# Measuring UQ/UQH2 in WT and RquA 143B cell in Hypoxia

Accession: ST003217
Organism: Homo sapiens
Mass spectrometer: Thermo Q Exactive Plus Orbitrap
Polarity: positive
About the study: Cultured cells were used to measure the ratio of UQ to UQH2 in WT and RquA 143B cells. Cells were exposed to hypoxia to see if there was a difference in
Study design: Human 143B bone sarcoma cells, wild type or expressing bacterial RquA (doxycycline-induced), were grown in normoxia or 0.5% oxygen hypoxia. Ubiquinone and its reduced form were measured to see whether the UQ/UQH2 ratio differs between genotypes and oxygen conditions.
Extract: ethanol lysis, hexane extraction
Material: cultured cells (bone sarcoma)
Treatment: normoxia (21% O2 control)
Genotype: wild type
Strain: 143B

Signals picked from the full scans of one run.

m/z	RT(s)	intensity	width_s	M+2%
744.504	286	1.5e5	6	-
786.505	286	6.8e4	3	-
838.486	286	6.1e4	1	-
822.521	286	6.1e4	5	-
828.566	286	5.5e4	1	-
667.511	286	5.3e4	1	-
801.551	286	4.8e4	5	-
956.732	286	4.5e4	1	-
673.632	286	9.9e4	2	-
841.726	286	4.4e4	1	-
653.640	286	5.5e4	1	-
627.492	286	1.1e5	3	-
690.542	286	4.5e4	1	-
833.692	286	1.8e5	1	-
806.659	286	1.1e5	1	-
822.630	286	6.3e4	1	-
773.588	286	5.0e4	3	-
765.543	286	1.8e5	1	-
695.553	286	1.5e5	3	15
693.512	286	1.1e5	2	-
742.545	286	6.0e4	2	-
794.581	286	5.4e4	3	-
675.620	286	5.1e4	4	-
774.548	286	4.7e4	2	-
682.487	287	1.4e5	3	-
667.497	287	6.0e4	1	-
846.522	287	5.3e4	2	-
704.641	287	1.1e5	2	-
798.570	287	7.2e4	2	-
673.517	287	5.1e4	2	-
838.499	287	4.4e4	1	-
639.589	287	7.0e4	2	-
820.529	287	4.9e4	3	-
730.658	287	8.3e4	2	-
742.549	287	6.7e4	3	-
648.510	287	4.5e4	2	-
846.548	287	4.2e4	1	-
631.535	287	1.3e5	1	-
647.499	287	1.1e5	2	-
626.586	287	9.9e4	8	-
798.559	287	7.8e4	1	-
888.732	287	5.5e4	7	-
834.249	287	5.4e4	2	-
684.650	287	5.1e4	4	-
663.640	288	4.6e4	2	-
896.725	288	4.3e4	4	-
806.650	288	7.7e4	2	-
629.455	288	6.0e4	2	-
894.705	288	4.4e4	3	-
671.622	288	8.3e4	3	-
741.552	288	1.1e5	2	-
705.595	288	1.1e5	2	-
786.485	288	8.2e4	5	-
711.535	288	6.7e4	6	-
698.590	288	5.8e4	3	-
663.273	288	5.1e4	3	-
624.622	289	1.0e5	4	-
645.609	289	6.4e4	3	-
762.684	289	4.6e4	3	-
663.219	289	6.9e4	4	-
765.517	289	1.9e5	3	-
772.524	289	7.5e4	9	-
895.723	289	7.3e4	8	-
838.491	289	5.7e4	5	-
774.543	289	5.7e4	3	-
663.688	289	5.4e4	5	-
745.496	289	5.2e4	1	-
766.550	289	1.8e5	1	-
807.553	289	8.5e4	3	-
793.561	289	7.0e4	3	-
791.552	289	5.6e4	1	-
642.614	289	2.4e5	2	-
682.608	289	2.0e5	4	-
765.542	289	1.7e5	1	-
893.704	289	6.5e4	6	-
617.514	289	5.9e4	6	-
601.515	289	4.4e4	1	-
633.541	290	7.2e4	3	-
661.627	290	1.8e5	2	-
607.533	290	1.9e5	2	-
611.614	290	1.4e5	1	-
820.720	290	5.0e4	1	-
665.565	290	8.4e4	3	-
661.630	290	1.6e5	2	-
774.254	291	1.2e5	2	62
638.663	291	1.4e5	2	-
691.590	291	4.5e4	1	-
624.627	291	6.9e4	2	-
917.664	291	1.9e5	3	-
607.562	291	1.8e5	2	-
842.737	291	1.5e5	6	-
865.696	291	1.2e5	5	-
798.576	291	1.0e5	2	-
640.632	291	8.4e4	1	-
881.686	291	7.8e4	6	-
912.707	291	6.9e4	3	-
619.612	291	6.6e4	6	-
933.629	291	5.5e4	3	-
894.710	291	4.7e4	1	-
789.638	291	4.3e4	1	-
770.530	291	2.7e5	3	-
833.669	291	1.9e5	8	-
688.526	291	8.3e4	1	-
793.552	291	8.2e4	4	-
895.710	291	8.0e4	2	-
877.670	291	7.4e4	6	-
821.674	291	7.1e4	1	-
724.510	291	5.3e4	2	-
713.533	291	5.1e4	1	-
896.701	291	4.8e4	2	-
789.628	291	4.8e4	1	-
867.670	291	4.5e4	3	-
667.618	291	4.3e4	2	-
715.517	291	4.2e4	8	-
687.541	292	1.5e5	1	-
738.508	292	1.5e5	2	-
666.604	292	8.4e4	1	-
718.655	292	6.4e4	2	-
723.594	292	4.6e4	1	-
975.755	292	4.5e4	19	-
794.571	292	8.3e4	6	-
610.013	292	5.7e4	2	-
774.551	292	5.1e4	1	-
844.736	292	4.6e4	3	-
620.609	292	1.4e5	1	-
714.513	292	8.0e4	5	-
678.674	292	6.9e4	5	35
816.559	292	6.5e4	1	-
893.692	292	5.6e4	1	-
807.555	292	1.8e5	2	-
722.535	292	1.4e5	6	-
748.576	292	1.4e5	8	-
690.538	292	1.1e5	4	-
669.603	292	9.1e4	4	-
678.505	292	8.9e4	4	-
820.553	292	7.4e4	1	-
877.677	292	6.4e4	2	-
682.581	292	6.3e4	2	-
876.679	292	5.7e4	1	-
820.693	292	5.6e4	3	-
679.592	292	5.4e4	1	-
901.627	292	4.5e4	2	-
843.734	292	4.2e4	2	-
811.691	293	5.1e4	3	-
640.577	293	2.4e5	1	-
798.586	293	1.4e5	3	-
777.558	293	1.0e5	6	-
785.566	293	9.4e4	4	-
742.554	293	8.4e4	6	-
800.551	293	6.9e4	9	-
732.284	293	5.7e4	3	-
631.018	293	5.6e4	2	-
815.706	293	5.5e4	1	-
817.596	293	4.5e4	1	-
810.572	293	2.2e5	4	-
683.412	293	1.6e5	3	-
662.639	293	1.1e5	4	-
717.556	293	1.1e5	11	-
655.555	293	7.2e4	2	-
908.281	293	4.4e4	1	-
721.566	293	6.1e4	7	-
811.591	293	5.9e4	5	-
713.536	293	5.4e4	1	-
744.553	293	2.1e5	6	-
743.559	293	1.3e5	7	-
681.408	293	1.1e5	2	-
651.466	293	4.3e4	1	-
709.384	293	2.7e5	2	-
637.632	293	1.8e5	6	-
658.613	293	1.5e5	1	-
791.568	293	1.3e5	5	-
741.556	293	1.2e5	1	-
601.608	293	7.6e4	3	-
621.527	293	7.4e4	1	-
655.564	293	6.4e4	4	-
684.420	293	6.2e4	2	-
620.605	293	6.1e4	2	-
866.683	293	5.5e4	1	-
642.661	293	4.3e4	1	-
618.006	293	4.2e4	1	-
823.670	293	2.5e5	3	-
816.562	293	6.6e4	2	-
666.463	293	5.5e4	19	-
828.557	293	4.2e4	9	-
881.698	294	5.9e4	3	-
691.544	294	6.1e4	3	-
711.388	294	1.8e5	2	-
620.517	294	1.6e5	2	-
793.564	294	1.1e5	4	-
839.632	294	1.1e5	3	-
996.736	294	7.4e4	4	-
682.423	294	7.3e4	2	-
624.613	294	5.5e4	2	-
846.548	294	4.5e4	1	-
934.659	294	4.2e4	1	-
635.501	294	2.5e5	2	-
738.513	294	1.0e5	6	-
688.448	294	7.1e4	3	-
749.550	294	6.4e4	3	-
935.681	294	5.1e4	3	-
767.379	294	5.0e4	3	-
692.526	294	4.8e4	5	-
601.617	294	9.2e4	2	-
615.145	294	4.7e4	2	-
642.592	294	4.7e4	1	-
670.374	294	1.1e5	3	-
798.595	294	9.1e4	3	-
786.504	294	5.8e4	4	-
660.660	294	5.3e4	2	-
631.110	295	2.6e5	2	-
630.836	295	1.4e5	4	-
648.855	295	1.3e5	5	-
633.110	295	1.2e5	2	-
670.847	295	9.8e4	4	-
606.613	295	8.6e4	1	-
819.565	295	6.9e4	1	-
615.131	295	6.7e4	1	-
842.741	295	8.6e4	4	-
785.583	295	6.0e4	5	-
694.688	295	5.3e4	3	-
731.555	295	4.5e4	1	-
693.683	295	7.3e4	4	-
677.090	295	4.5e4	2	-
621.537	295	1.2e5	3	-
723.527	295	5.1e4	1	-
722.533	295	1.1e5	2	-
738.602	295	9.7e4	4	-
918.694	295	6.0e4	3	-
795.554	295	5.5e4	4	-
974.752	295	4.3e4	10	-
630.401	295	1.5e5	4	-
892.696	295	1.2e5	8	-
749.557	295	8.6e4	3	-
648.402	295	7.8e4	4	-
838.504	295	6.9e4	4	-
794.564	295	6.0e4	18	-
787.601	295	5.3e4	3	-
732.828	295	4.7e4	17	-
713.601	295	4.6e4	2	-
620.529	295	4.3e4	1	-
676.658	295	8.4e4	2	-
865.716	295	7.7e4	1	-
742.536	295	7.6e4	2	-
839.647	295	7.5e4	2	-
649.857	295	5.8e4	5	-
795.687	296	1.4e5	1	-
646.615	296	1.3e5	1	-
642.599	296	6.4e4	1	-
723.512	296	5.3e4	1	-
770.536	296	2.4e5	1	-
727.584	296	1.2e5	2	-
705.566	296	8.0e4	1	-
793.552	296	6.0e4	1	-
820.559	296	5.4e4	3	-
771.514	296	9.1e4	1	-
772.643	296	5.3e4	2	-
658.636	296	1.3e5	4	-
601.609	296	9.1e4	2	-
745.594	296	7.4e4	2	-
659.607	296	6.7e4	2	-
787.614	296	6.1e4	1	-
891.690	296	1.9e5	7	-
712.605	296	1.4e5	4	-
907.664	296	9.1e4	7	-
865.702	296	6.6e4	2	-
626.595	296	6.1e4	2	-
659.616	296	6.1e4	2	-
774.548	296	5.7e4	3	-
745.490	296	5.4e4	2	-
639.651	297	5.6e4	7	-
713.597	297	5.1e4	2	-
690.535	297	5.5e4	1	-
881.693	298	4.2e4	1	-
919.696	298	5.0e4	3	-
774.541	298	4.3e4	2	-
662.566	298	8.8e4	2	-
908.673	298	4.8e4	3	-
920.695	298	5.0e4	2	-
798.561	298	8.1e4	1	-
721.525	298	4.4e4	6	-
795.689	298	1.5e5	5	-
705.575	298	9.5e4	2	-
608.581	298	8.1e4	2	-
724.533	298	7.7e4	7	-
626.593	298	7.0e4	2	-
617.619	298	6.5e4	1	-
846.547	298	4.7e4	1	-
921.731	298	4.4e4	2	-
833.695	298	7.6e4	1	-
690.528	298	4.6e4	2	-
601.621	299	7.3e4	3	-
861.688	299	5.5e4	2	-
881.672	299	5.5e4	1	-
669.669	299	5.6e4	4	-
724.527	299	7.2e4	5	-
712.593	299	5.6e4	2	-
839.659	299	4.8e4	2	-
654.628	300	1.2e5	4	-
668.666	300	1.2e5	5	-
767.564	300	1.2e5	4	-
705.579	300	8.0e4	4	-
793.547	300	6.7e4	7	-
774.537	300	5.5e4	7	-
908.663	300	4.6e4	2	-
743.525	300	5.7e4	1	-
795.557	300	4.6e4	2	-
681.484	300	2.2e5	21	-
629.613	300	1.5e5	18	-
740.570	300	1.2e5	2	-
722.514	300	1.1e5	3	-
738.500	300	8.8e4	2	-
658.640	300	6.7e4	1	-
849.666	300	6.5e4	6	-
745.498	300	5.2e4	1	-
635.648	300	4.8e4	1	-
865.689	300	1.2e5	10	-
700.581	300	6.5e4	1	-
861.697	300	5.9e4	2	-
698.558	301	1.4e5	2	-
682.485	301	4.2e4	3	-
772.504	301	8.5e4	4	-
601.606	301	6.7e4	1	-
791.545	301	6.2e4	1	-
696.633	301	4.7e4	1	-
881.677	301	4.6e4	3	-
787.508	301	4.2e4	5	-
814.534	301	9.1e4	8	-
798.559	301	6.9e4	2	-
689.601	301	6.6e4	2	-
800.557	301	6.3e4	11	-
853.663	301	4.7e4	2	-
677.667	301	4.4e4	6	-
616.613	301	2.4e5	7	-
833.695	301	1.0e5	5	-
815.690	301	6.1e4	4	-
745.507	301	5.7e4	2	-
723.505	301	5.5e4	1	-
678.500	301	5.4e4	6	-
682.487	301	4.8e4	7	-
749.543	301	4.5e4	3	-
762.566	301	4.3e4	3	-
994.325	302	5.3e4	6	-
743.533	302	4.9e4	1	-
669.537	302	7.8e4	2	-
679.571	302	5.2e4	1	-
689.611	302	5.5e4	2	-
701.548	303	7.3e4	4	-
679.581	303	5.2e4	3	-
995.334	303	4.9e4	9	-
701.603	303	5.1e4	3	-
731.547	303	5.1e4	1	-
745.592	304	7.7e4	6	-
699.591	304	6.8e4	2	-
800.540	304	5.3e4	5	-
635.602	304	4.3e4	1	-
867.690	304	7.1e4	6	-
656.628	304	6.6e4	5	-
723.524	304	5.9e4	2	-
832.667	304	1.7e5	6	-
642.665	304	7.4e4	8	-
700.598	304	2.0e5	4	-
769.551	304	1.4e5	32	-
664.652	304	1.2e5	11	-
741.530	304	1.2e5	14	-
814.710	304	1.1e5	11	-
742.542	304	8.3e4	14	-
607.391	304	8.0e4	12	-
705.600	304	7.7e4	2	-
715.556	304	7.4e4	2	-
608.574	304	6.9e4	10	-
701.585	304	6.9e4	1	-
723.506	304	6.3e4	1	-
846.525	304	6.2e4	6	-
935.715	304	5.8e4	5	-
724.519	304	5.7e4	4	-
785.571	304	5.5e4	8	-
868.704	304	5.0e4	13	-
920.714	304	4.7e4	6	-
881.655	304	4.7e4	2	-
907.692	304	4.5e4	3	-
692.525	304	4.5e4	4	-
614.809	304	4.5e4	18	-
810.704	304	4.4e4	3	-
647.539	304	4.3e4	3	-
828.570	304	4.2e4	4	-
996.722	304	4.2e4	1	-
842.713	304	4.7e4	5	-
640.643	304	1.0e5	12	-
726.563	304	5.1e4	1	-
877.706	304	4.2e4	5	-
725.548	305	2.0e5	9	-
767.544	305	1.8e5	6	-
675.583	305	9.2e4	1	-
814.538	305	8.6e4	5	-
690.536	305	8.3e4	5	-
689.535	305	8.2e4	2	-
688.436	305	7.0e4	7	-
871.726	305	6.9e4	4	-
772.525	305	6.9e4	12	-
683.410	305	6.3e4	6	-
